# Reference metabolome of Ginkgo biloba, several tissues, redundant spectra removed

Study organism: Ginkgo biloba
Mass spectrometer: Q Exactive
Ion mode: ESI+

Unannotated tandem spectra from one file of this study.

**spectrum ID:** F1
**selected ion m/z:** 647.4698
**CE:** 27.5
Mass|Relative intensity
254.9076|0.02
405.7624|0.02
618.6127|0.02
647.4699|1.00

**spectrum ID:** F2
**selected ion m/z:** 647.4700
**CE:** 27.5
Mass|Relative intensity
61.9904|0.03
86.9522|0.03
152.1399|0.04
291.7716|0.04
647.4713|1.00

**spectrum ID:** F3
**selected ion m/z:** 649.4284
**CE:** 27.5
Mass|Relative intensity
115.9204|0.07
239.2727|0.11
278.0382|0.10
335.2657|0.09
570.3890|0.10
649.4267|1.00

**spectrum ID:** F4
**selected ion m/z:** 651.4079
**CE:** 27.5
Mass|Relative intensity
121.0650|0.08
241.0844|0.07
266.9333|0.08
651.4052|1.00

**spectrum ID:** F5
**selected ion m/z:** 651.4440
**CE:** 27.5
Mass|Relative intensity
67.0549|0.04
95.0858|0.05
115.1381|0.04
166.1705|0.05
215.9131|0.06
249.0637|0.05
260.9217|0.06
337.0856|0.06
413.4091|0.06
438.5279|0.05
651.4428|1.00

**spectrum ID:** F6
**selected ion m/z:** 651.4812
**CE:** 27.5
Mass|Relative intensity
67.0549|0.17
69.0704|0.06
79.0549|0.06
81.0705|0.17
93.0704|0.08
95.0861|0.14
109.1019|0.07
121.1015|0.09
147.0437|0.07
208.2449|0.06
315.0235|0.06
486.2433|0.06
591.4594|0.08
651.4793|1.00

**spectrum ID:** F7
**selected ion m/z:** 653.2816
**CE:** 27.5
Mass|Relative intensity
58.0660|0.14
69.0709|0.06
81.0707|0.05
186.0798|0.04
187.0877|0.04
199.0512|0.05
215.0829|0.05
259.0738|0.07
275.0693|0.04
277.0818|1.00
406.1764|0.07
414.1660|0.56
468.1768|0.05
635.2737|0.08

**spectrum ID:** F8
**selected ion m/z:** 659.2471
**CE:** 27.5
Mass|Relative intensity
148.8717|0.26
206.7728|0.28
217.0473|1.00
258.0727|0.32
271.1311|0.88
659.2438|0.34

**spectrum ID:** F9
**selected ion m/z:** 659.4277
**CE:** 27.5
Mass|Relative intensity
57.0709|0.10
89.0605|0.18
120.0017|0.09
282.8975|0.10
321.0384|0.19
476.2141|0.58
477.2229|0.86
496.4496|0.11
535.9793|0.11
615.4399|0.12
659.4278|1.00

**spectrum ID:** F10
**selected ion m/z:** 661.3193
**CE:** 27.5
Mass|Relative intensity
147.0434|0.06
468.0106|0.08
544.3765|0.08
661.3203|1.00

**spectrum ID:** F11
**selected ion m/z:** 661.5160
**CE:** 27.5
Mass|Relative intensity
50.4694|0.09
90.2288|0.11
95.0925|0.12
104.5347|0.11
104.5861|0.12
128.4106|0.10
128.7245|0.11
132.7541|0.13
197.4118|0.17
202.2140|0.16
204.2705|0.13
274.5302|0.12
297.5862|0.13
661.5186|1.00

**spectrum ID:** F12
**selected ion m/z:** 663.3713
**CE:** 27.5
Mass|Relative intensity
67.0547|0.21
73.0393|0.11
81.0703|0.22
85.0291|0.18
93.0703|0.26
97.0286|0.15
105.0702|0.17
281.9475|0.13
349.6549|0.15
622.6312|0.16
663.3697|1.00

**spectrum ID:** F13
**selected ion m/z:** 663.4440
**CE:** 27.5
Mass|Relative intensity
300.1393|0.02
543.4021|0.11
603.4163|0.06
653.0140|0.03
663.4445|1.00

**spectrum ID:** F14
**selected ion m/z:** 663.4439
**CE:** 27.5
Mass|Relative intensity
52.9898|0.03
57.0708|0.03
61.9129|0.03
83.9793|0.04
84.0359|0.04
131.1223|0.04
213.0320|0.04
229.8972|0.05
351.6797|0.05
486.9887|0.05
635.5916|0.05
663.4452|1.00

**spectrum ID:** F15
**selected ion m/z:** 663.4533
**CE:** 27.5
Mass|Relative intensity
57.0707|1.00
91.0551|0.09
147.1175|0.08
233.0381|0.08
251.0481|0.16
327.0776|1.00
327.1122|0.07
383.1410|0.64
439.2025|0.75
495.2660|0.72
551.3268|0.73
571.3867|0.05
607.3882|0.59
663.4557|0.20

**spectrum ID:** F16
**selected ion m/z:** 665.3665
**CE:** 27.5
Mass|Relative intensity
86.0968|0.03
132.1554|0.02
144.0828|0.03
292.1999|0.05
334.0252|0.03
338.3570|0.03
347.2071|0.03
460.2883|0.03
544.3445|0.03
573.3741|0.07
601.3682|1.00
602.3722|0.04
665.3674|0.44

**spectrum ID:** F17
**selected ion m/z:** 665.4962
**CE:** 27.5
Mass|Relative intensity
57.0707|0.11
114.8863|0.06
132.8856|0.07
349.8267|0.09
665.4958|1.00

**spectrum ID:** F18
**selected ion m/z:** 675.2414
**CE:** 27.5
Mass|Relative intensity
74.9059|0.05
90.8757|0.06
162.8036|0.06
191.8142|0.06
217.0468|1.00
248.8493|0.06
258.0753|0.10
287.1255|0.42
328.1513|0.11
411.1074|0.10
413.1247|0.07
426.4044|0.07
675.2426|0.21

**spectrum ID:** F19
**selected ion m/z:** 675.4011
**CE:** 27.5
Mass|Relative intensity
108.8681|0.23
194.1201|0.25
381.2526|0.28
492.1891|0.75
549.7125|0.31
675.4062|1.00

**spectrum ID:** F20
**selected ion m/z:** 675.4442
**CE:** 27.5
Mass|Relative intensity
169.8709|0.07
223.8046|0.07
229.2573|0.07
326.9470|0.08
411.0973|0.09
442.2703|0.10
615.4267|0.15
675.4435|1.00

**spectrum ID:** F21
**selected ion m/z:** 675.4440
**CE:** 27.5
Mass|Relative intensity
52.2893|0.04
58.6542|0.05
552.3249|0.06
615.4210|0.20
675.4442|1.00

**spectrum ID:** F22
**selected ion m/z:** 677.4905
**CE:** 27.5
Mass|Relative intensity
124.8947|0.40
127.8788|0.43
177.0175|0.42
190.1019|0.44
220.0851|0.44
334.7253|0.47
344.1664|0.58
352.3685|0.50
385.3642|0.51
650.6570|0.51
675.4654|0.56
677.4887|1.00

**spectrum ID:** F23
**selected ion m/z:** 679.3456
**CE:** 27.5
Mass|Relative intensity
52.9024|0.05
67.0549|0.17
109.1021|0.06
135.1031|0.06
170.8942|0.06
264.2072|0.08
306.7924|0.09
385.9085|0.07
403.2299|0.08
679.3423|1.00

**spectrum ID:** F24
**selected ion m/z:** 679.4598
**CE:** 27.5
Mass|Relative intensity
158.9357|0.02
258.9076|0.02
443.7352|0.03
679.4589|1.00

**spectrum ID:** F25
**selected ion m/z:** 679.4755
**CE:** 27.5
Mass|Relative intensity
55.0550|0.06
67.0551|0.09
81.0704|0.07
93.0704|0.07
100.1125|0.11
107.0869|0.06
177.0208|0.06
203.2012|0.05
235.2044|0.06
259.2043|0.06
291.1944|0.08
351.2129|0.13
486.0775|0.08
679.4769|1.00

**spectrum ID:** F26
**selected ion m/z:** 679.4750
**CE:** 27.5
Mass|Relative intensity
54.0654|0.07
90.9685|0.07
210.8556|0.11
232.7701|0.10
256.9979|0.10
476.7536|0.12
568.7006|0.12
679.4700|1.00

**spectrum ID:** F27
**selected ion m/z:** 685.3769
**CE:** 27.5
Mass|Relative intensity
57.0343|0.05
81.0704|0.07
97.8912|0.05
287.0744|0.17
341.3458|0.05
362.9772|0.05
457.3591|0.05
523.6242|0.06
569.3301|0.34
680.3756|0.06
685.3749|1.00

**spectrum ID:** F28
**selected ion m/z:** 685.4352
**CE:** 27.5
Mass|Relative intensity
129.8935|0.21
165.8441|0.27
196.9660|0.27
332.9024|0.28
365.7322|0.29
680.4561|0.27
685.4332|1.00

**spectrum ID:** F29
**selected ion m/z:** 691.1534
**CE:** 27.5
Mass|Relative intensity
56.9656|0.33
98.9758|0.28
116.9859|0.14
140.0021|0.16
181.0288|0.10
213.0440|0.11
236.0602|0.10
239.0227|0.13
242.0333|0.15
262.0373|0.14
283.0607|0.11
285.0552|0.14
365.0539|1.00
406.0805|0.59

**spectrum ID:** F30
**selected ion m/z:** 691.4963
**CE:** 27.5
Mass|Relative intensity
130.8977|0.05
529.2255|0.07
605.8408|0.07
691.4970|1.00

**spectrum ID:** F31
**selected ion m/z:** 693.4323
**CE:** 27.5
Mass|Relative intensity
66.9693|0.09
164.8146|0.09
195.8559|0.08
202.9344|0.09
297.7957|0.09
304.1401|0.11
456.9147|0.10
649.5620|0.10
693.4348|1.00

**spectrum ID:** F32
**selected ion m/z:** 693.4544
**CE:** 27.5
Mass|Relative intensity
67.0549|0.05
79.0543|0.04
81.0704|0.10
95.0859|0.08
107.0860|0.04
135.1174|0.04
154.1119|0.04
239.1511|0.04
284.8454|0.04
291.1941|0.05
335.0368|0.04
351.2137|0.11
523.1552|0.04
693.4543|1.00

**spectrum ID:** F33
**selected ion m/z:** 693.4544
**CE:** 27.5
Mass|Relative intensity
61.9101|0.03
67.0549|0.05
79.0545|0.03
94.1212|0.03
212.8605|0.04
291.1926|0.07
351.2153|0.05
365.2288|0.12
693.4547|1.00

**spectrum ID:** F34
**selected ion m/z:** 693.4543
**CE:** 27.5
Mass|Relative intensity
269.8278|0.02
291.1919|0.11
335.1966|0.02
346.7756|0.02
351.2160|0.08
365.2292|0.13
440.1335|0.02
477.3587|0.02
477.5733|0.02
633.4282|0.04
688.4241|0.02
693.4538|1.00

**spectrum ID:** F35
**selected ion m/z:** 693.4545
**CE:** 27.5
Mass|Relative intensity
95.0864|0.04
195.8414|0.05
251.0483|0.05
282.2088|0.05
471.7163|0.05
473.6632|0.06
585.5151|0.05
593.7883|0.05
650.4196|0.07
693.4543|1.00

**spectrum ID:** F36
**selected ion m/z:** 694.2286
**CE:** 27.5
Mass|Relative intensity
70.0656|0.04
76.0221|0.04
81.0706|0.05
107.0493|0.05
109.1015|0.04
135.0442|0.09
139.0390|0.46
151.0390|1.00
163.0389|0.30
177.0556|0.08
181.0494|0.10
195.0643|0.03
219.1015|0.87
387.1436|0.73

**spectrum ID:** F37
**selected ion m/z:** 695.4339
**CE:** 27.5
Mass|Relative intensity
85.1215|0.05
112.9475|0.05
542.9188|0.05
559.3906|0.07
695.4332|1.00

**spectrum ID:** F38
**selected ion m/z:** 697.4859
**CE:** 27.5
Mass|Relative intensity
61.8896|0.06
81.0706|0.08
81.9488|0.07
103.0545|0.09
166.8522|0.09
353.2283|0.12
363.7880|0.09
551.0385|0.11
697.4893|1.00

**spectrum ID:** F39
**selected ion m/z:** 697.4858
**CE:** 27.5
Mass|Relative intensity
67.0550|0.02
138.1601|0.02
234.8464|0.02
293.1589|0.02
297.3571|0.02
375.7384|0.02
637.4638|0.10
697.4850|1.00

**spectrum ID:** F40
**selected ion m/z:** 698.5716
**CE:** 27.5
Mass|Relative intensity
67.0548|0.03
72.0814|0.77
79.0549|0.02
81.0705|0.03
91.0546|0.04
93.0703|0.04
95.0859|0.03
105.0701|0.03
107.0857|0.02
118.0865|1.00
119.0856|0.02

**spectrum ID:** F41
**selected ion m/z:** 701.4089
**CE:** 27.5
Mass|Relative intensity
55.0550|0.08
72.0813|0.23
79.9796|0.08
82.0664|0.10
92.8753|0.09
118.0864|0.18
240.8058|0.10
556.9849|0.12
690.1280|0.13
701.4018|1.00

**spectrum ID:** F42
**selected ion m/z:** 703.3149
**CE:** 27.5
Mass|Relative intensity
133.0587|0.07
177.0106|0.07
259.0795|0.09
439.5033|0.08
541.2646|0.13
675.1027|0.08
703.3129|1.00

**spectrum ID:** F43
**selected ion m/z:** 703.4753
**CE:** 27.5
Mass|Relative intensity
55.0550|0.12
65.8894|0.07
67.0548|0.18
81.0705|0.19
83.0863|0.11
89.0603|0.15
93.0701|0.20
95.0859|0.16
121.1010|0.10
177.1129|0.13
275.2996|0.09
283.8918|0.10
351.2111|0.11
703.4761|1.00

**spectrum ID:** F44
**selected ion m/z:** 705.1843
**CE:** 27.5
Mass|Relative intensity
66.9608|0.04
108.9837|0.06
170.1362|0.06
368.0348|0.09
543.1319|0.33
656.7178|0.07
705.1855|1.00

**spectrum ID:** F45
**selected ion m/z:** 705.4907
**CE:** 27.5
Mass|Relative intensity
66.9779|0.04
67.0551|0.04
69.0705|0.07
81.0704|0.10
291.1933|0.06
351.2138|0.11
705.4905|1.00

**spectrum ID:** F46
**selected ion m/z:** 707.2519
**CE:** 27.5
Mass|Relative intensity
70.0657|0.03
86.0972|0.04
127.0328|0.03
136.9041|0.03
137.0597|0.04
159.0415|0.04
173.1447|0.03
176.1889|0.03
409.0730|0.04
541.9548|0.03
545.2014|0.08
686.5945|0.04
707.2505|1.00

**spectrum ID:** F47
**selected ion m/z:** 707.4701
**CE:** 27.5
Mass|Relative intensity
197.9447|0.10
255.0992|0.13
323.2114|0.10
618.6971|0.13
707.4746|1.00

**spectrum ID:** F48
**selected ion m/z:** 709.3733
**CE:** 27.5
Mass|Relative intensity
56.9656|0.10
98.9757|0.32
116.9862|0.29
134.9967|0.17
137.0597|0.47
140.0019|0.31
158.0125|0.24
181.0285|0.23
235.0274|0.26
253.0381|0.28
267.1378|0.09
276.0540|0.75
404.1741|1.00
445.2037|0.09

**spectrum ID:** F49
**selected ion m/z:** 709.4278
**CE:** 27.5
Mass|Relative intensity
67.0552|0.03
76.9804|0.02
91.0550|0.03
135.0960|0.03
329.7371|0.04
439.6688|0.03
709.4290|1.00

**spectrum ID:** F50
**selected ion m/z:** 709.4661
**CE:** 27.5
Mass|Relative intensity
67.0548|0.10
79.0548|0.05
81.0705|0.07
91.0549|0.05
93.0704|0.10
95.0859|0.08
119.0858|0.04
121.1010|0.04
179.1435|0.05
326.6926|0.04
351.7921|0.05
545.4111|0.06
579.7159|0.05
709.4634|1.00

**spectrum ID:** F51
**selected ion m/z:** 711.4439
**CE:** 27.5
Mass|Relative intensity
67.0550|0.05
81.0705|0.07
93.0703|0.08
95.0857|0.05
147.0439|0.07
204.9172|0.05
263.2263|0.06
276.0690|0.05
287.0565|0.12
288.0591|0.10
410.2480|0.06
582.2124|0.05
606.9717|0.06
711.4420|1.00

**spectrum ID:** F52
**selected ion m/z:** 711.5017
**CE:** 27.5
Mass|Relative intensity
50.9774|0.05
55.0550|0.07
57.0573|0.05
67.0549|0.09
92.0890|0.08
95.0502|0.08
95.0855|0.07
151.8111|0.07
389.7810|0.11
711.4995|1.00

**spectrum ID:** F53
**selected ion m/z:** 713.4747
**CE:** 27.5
Mass|Relative intensity
52.9982|0.02
647.8553|0.03
695.3485|0.06
695.4641|1.00
713.4673|0.11

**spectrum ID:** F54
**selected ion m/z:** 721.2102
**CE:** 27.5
Mass|Relative intensity
78.9956|0.20
257.7850|0.24
336.8859|0.29
721.2051|1.00

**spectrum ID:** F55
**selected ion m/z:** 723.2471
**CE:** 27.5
Mass|Relative intensity
70.0657|0.08
76.0101|0.05
139.0387|0.12
193.0850|0.06
203.1009|0.07
217.0152|0.07
285.7428|0.08
723.2449|1.00

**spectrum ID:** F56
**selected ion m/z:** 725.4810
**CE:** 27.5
Mass|Relative intensity
57.0706|0.07
67.0550|0.04
69.0704|0.05
90.0916|0.04
95.0860|0.06
139.0020|0.04
383.2409|0.06
686.4672|0.05
725.4785|1.00

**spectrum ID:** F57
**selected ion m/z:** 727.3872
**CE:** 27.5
Mass|Relative intensity
67.0550|0.13
81.0345|0.09
81.0704|0.10
91.0551|0.08
121.1007|0.10
159.0051|0.08
283.1725|0.08
329.0851|0.22
372.6942|0.09
458.1312|0.10
569.6716|0.10
611.3374|0.19
699.5582|0.10
727.3798|1.00

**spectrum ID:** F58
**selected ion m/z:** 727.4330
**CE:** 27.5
Mass|Relative intensity
61.8855|0.14
148.9998|0.17
247.9250|0.20
518.2054|0.54
519.2243|0.35
727.4355|1.00

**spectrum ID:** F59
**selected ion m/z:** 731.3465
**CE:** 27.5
Mass|Relative intensity
54.9064|0.05
190.9009|0.09
437.1971|0.10
691.0345|0.08
731.3442|1.00

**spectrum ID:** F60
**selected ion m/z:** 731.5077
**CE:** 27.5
Mass|Relative intensity
56.9705|0.13
82.0914|0.12
149.0995|0.12
456.4068|0.14
731.5093|1.00

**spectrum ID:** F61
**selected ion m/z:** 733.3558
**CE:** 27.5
Mass|Relative intensity
52.8991|0.04
66.9220|0.05
67.0550|0.13
141.1558|0.06
160.8392|0.06
374.1649|0.06
733.3550|1.00

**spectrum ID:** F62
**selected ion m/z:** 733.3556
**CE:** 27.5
Mass|Relative intensity
67.0550|0.14
77.9418|0.05
81.0707|0.13
83.0864|0.07
93.0705|0.10
95.0858|0.11
109.1011|0.07
125.1239|0.05
177.0550|0.07
185.2106|0.05
253.7607|0.06
322.9243|0.06
653.4855|0.06
733.3553|1.00

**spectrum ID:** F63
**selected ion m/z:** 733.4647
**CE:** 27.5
Mass|Relative intensity
95.0863|0.11
107.0499|0.11
190.0571|0.11
203.0340|0.12
274.2547|0.11
509.3947|0.27
691.6409|0.15
733.4639|1.00

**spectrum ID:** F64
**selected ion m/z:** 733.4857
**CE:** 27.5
Mass|Relative intensity
59.9031|0.07
66.0634|0.07
69.0703|0.09
81.0708|0.11
89.0601|0.09
118.8612|0.08
733.4816|1.00

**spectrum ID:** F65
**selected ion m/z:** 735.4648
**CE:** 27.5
Mass|Relative intensity
55.0549|0.05
67.0549|0.09
69.0702|0.04
81.0703|0.07
95.0859|0.11
240.0572|0.05
291.1931|0.12
347.2173|0.08
351.2122|0.11
407.2384|0.07
542.7943|0.05
560.6930|0.05
675.4371|0.06
735.4632|1.00

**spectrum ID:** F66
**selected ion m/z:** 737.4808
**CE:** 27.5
Mass|Relative intensity
57.0704|0.03
204.8076|0.04
255.1044|0.05
361.1498|0.04
737.4809|1.00

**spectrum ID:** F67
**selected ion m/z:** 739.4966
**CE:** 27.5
Mass|Relative intensity
69.0919|0.01
69.9378|0.01
92.9436|0.01
142.1510|0.01
307.6711|0.01
354.0053|0.01
619.4541|0.15
679.4761|0.06
739.4955|1.00

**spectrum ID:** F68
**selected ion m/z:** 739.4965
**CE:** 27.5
Mass|Relative intensity
185.1229|0.02
259.7998|0.02
619.4570|0.15
679.4750|0.08
739.4962|1.00

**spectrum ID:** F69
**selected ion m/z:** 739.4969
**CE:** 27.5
Mass|Relative intensity
67.0548|0.08
69.0706|0.07
95.0962|0.06
109.1015|0.06
132.1020|0.11
383.2381|0.11
739.4965|1.00

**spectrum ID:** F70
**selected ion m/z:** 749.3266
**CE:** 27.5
Mass|Relative intensity
56.9656|0.36
98.9759|0.57
140.0018|0.45
154.0184|0.31
170.9972|0.28
172.0293|0.30
200.0233|0.36
212.0222|0.37
302.0562|0.31
321.0483|1.00
332.1906|0.22
362.0758|0.41
455.1071|0.42
689.3048|0.37

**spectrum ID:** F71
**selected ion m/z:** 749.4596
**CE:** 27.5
Mass|Relative intensity
55.0376|0.03
60.0564|0.04
78.0239|0.03
81.0706|0.03
143.9542|0.03
152.9382|0.03
175.8475|0.03
269.0551|0.03
421.3308|0.04
525.3891|0.11
585.4103|0.06
645.6492|0.05
740.3187|0.04
749.4583|1.00

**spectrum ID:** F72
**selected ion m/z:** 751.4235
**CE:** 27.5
Mass|Relative intensity
69.0342|0.10
81.0342|0.09
81.0707|0.10
97.0287|0.10
352.7768|0.09
357.9273|0.09
463.5581|0.08
464.2773|0.10
471.0406|0.09
491.2619|0.16
501.2250|0.11
666.9034|0.10
695.2153|0.10
751.4204|1.00

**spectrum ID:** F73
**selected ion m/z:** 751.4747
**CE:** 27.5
Mass|Relative intensity
130.1561|0.06
333.8209|0.06
709.6646|0.08
751.4736|1.00

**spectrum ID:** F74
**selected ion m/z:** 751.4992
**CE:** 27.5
Mass|Relative intensity
69.8448|0.05
74.4295|0.05
116.7784|0.05
143.5862|0.06
218.1249|0.06
328.4261|0.07
462.4417|0.07
751.4892|1.00

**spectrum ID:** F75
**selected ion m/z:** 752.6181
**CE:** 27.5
Mass|Relative intensity
58.0659|0.18
59.0737|0.11
132.1019|1.00

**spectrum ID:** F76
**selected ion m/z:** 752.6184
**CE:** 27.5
Mass|Relative intensity
58.0659|0.16
59.0737|0.11
132.1020|1.00

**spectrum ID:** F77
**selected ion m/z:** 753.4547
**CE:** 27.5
Mass|Relative intensity
165.1283|0.04
168.0580|0.04
261.8908|0.05
312.8149|0.05
692.7259|0.04
753.4541|1.00

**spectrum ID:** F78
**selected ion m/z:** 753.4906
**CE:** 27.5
Mass|Relative intensity
56.9316|0.04
112.9124|0.05
193.7815|0.05
266.1895|0.06
424.3474|0.06
529.4229|0.06
589.4454|0.14
753.4905|1.00

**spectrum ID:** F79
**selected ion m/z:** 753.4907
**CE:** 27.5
Mass|Relative intensity
85.0106|0.03
111.1488|0.03
114.9093|0.03
139.9986|0.03
181.0949|0.03
454.0950|0.04
529.4193|0.10
589.4421|0.16
611.8257|0.05
630.0357|0.04
753.4918|1.00

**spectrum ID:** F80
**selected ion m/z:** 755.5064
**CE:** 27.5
Mass|Relative intensity
304.2071|0.04
504.9738|0.04
531.4397|0.08
633.4280|0.04
695.4812|0.05
755.5065|1.00

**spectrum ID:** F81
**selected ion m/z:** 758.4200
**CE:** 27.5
Mass|Relative intensity
67.0550|0.98
69.0707|0.64
81.0705|0.81
105.0707|0.48
129.8778|0.40
163.1115|0.51
586.4539|1.00
601.9432|0.53

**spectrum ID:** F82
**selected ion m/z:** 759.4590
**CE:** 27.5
Mass|Relative intensity
81.0703|0.11
101.1286|0.09
124.8347|0.10
321.0361|0.31
471.1747|0.11
483.2491|0.18
526.2318|0.40
527.2400|0.52
607.5995|0.14
624.2871|0.12
651.6123|0.13
715.4656|0.22
759.4615|1.00

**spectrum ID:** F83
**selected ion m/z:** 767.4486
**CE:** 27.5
Mass|Relative intensity
146.8289|0.04
648.6232|0.05
654.4726|0.04
689.7053|0.05
756.5421|0.04
767.4459|1.00

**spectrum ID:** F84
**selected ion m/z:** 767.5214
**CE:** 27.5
Mass|Relative intensity
73.9502|0.20
312.9879|0.29
431.0802|0.28
531.2742|0.57
767.5182|1.00

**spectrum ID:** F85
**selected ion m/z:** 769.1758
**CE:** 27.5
Mass|Relative intensity
141.0549|0.07
151.0391|1.00
184.0382|0.06
242.0581|0.13
270.0525|0.20
283.0596|0.95
285.0757|0.48
327.0843|0.08
332.2210|0.08
338.1261|0.08
344.3576|0.07
433.0940|0.12
511.4055|0.07
769.1745|0.40

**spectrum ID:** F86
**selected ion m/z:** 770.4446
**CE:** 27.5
Mass|Relative intensity
79.0548|0.19
81.0703|0.22
85.0166|0.17
110.9216|0.18
131.0846|0.24
236.9426|0.20
302.1722|0.49
756.5149|0.23
770.4440|1.00

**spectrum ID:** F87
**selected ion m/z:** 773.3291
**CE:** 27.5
Mass|Relative intensity
63.9466|0.06
119.0861|0.06
179.0594|0.07
180.8928|0.07
304.9817|0.07
355.0576|0.08
525.1835|0.14
742.0681|0.08
773.3265|1.00

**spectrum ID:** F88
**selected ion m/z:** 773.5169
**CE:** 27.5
Mass|Relative intensity
69.0342|0.09
74.9413|0.09
81.0703|0.12
85.0290|0.10
97.0286|0.14
127.0391|0.11
228.1669|0.10
311.2086|0.09
329.2588|0.10
330.0181|0.10
387.9874|0.11
410.1012|0.13
495.2949|0.13
773.5162|1.00

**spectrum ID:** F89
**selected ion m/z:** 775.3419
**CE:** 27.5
Mass|Relative intensity
56.9656|0.50
98.9758|0.76
116.9861|0.41
140.0019|0.74
149.0122|0.34
154.0176|0.38
172.0280|0.47
200.0232|0.52
212.0227|0.73
302.0552|0.35
321.0489|1.00
437.0978|0.32
455.1065|0.65
715.3207|0.59

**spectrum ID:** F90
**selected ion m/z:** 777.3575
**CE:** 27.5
Mass|Relative intensity
56.9655|0.59
98.9758|0.68
116.9862|0.37
140.0019|0.46
149.0123|0.44
172.0284|0.52
200.0230|0.42
212.0231|0.64
302.0546|0.51
321.0498|1.00
334.0815|0.40
362.0760|0.48
455.1036|0.41
717.3373|0.75

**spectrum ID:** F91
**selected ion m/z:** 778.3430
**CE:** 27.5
Mass|Relative intensity
131.0488|0.16
137.0596|1.00
183.8369|0.13
187.0765|0.14
189.0914|0.24
219.1023|0.33
405.1693|0.28
435.1781|0.29
453.1904|0.51
559.2327|0.41
577.2437|0.58
616.6795|0.13
619.2492|0.25
689.2244|0.12
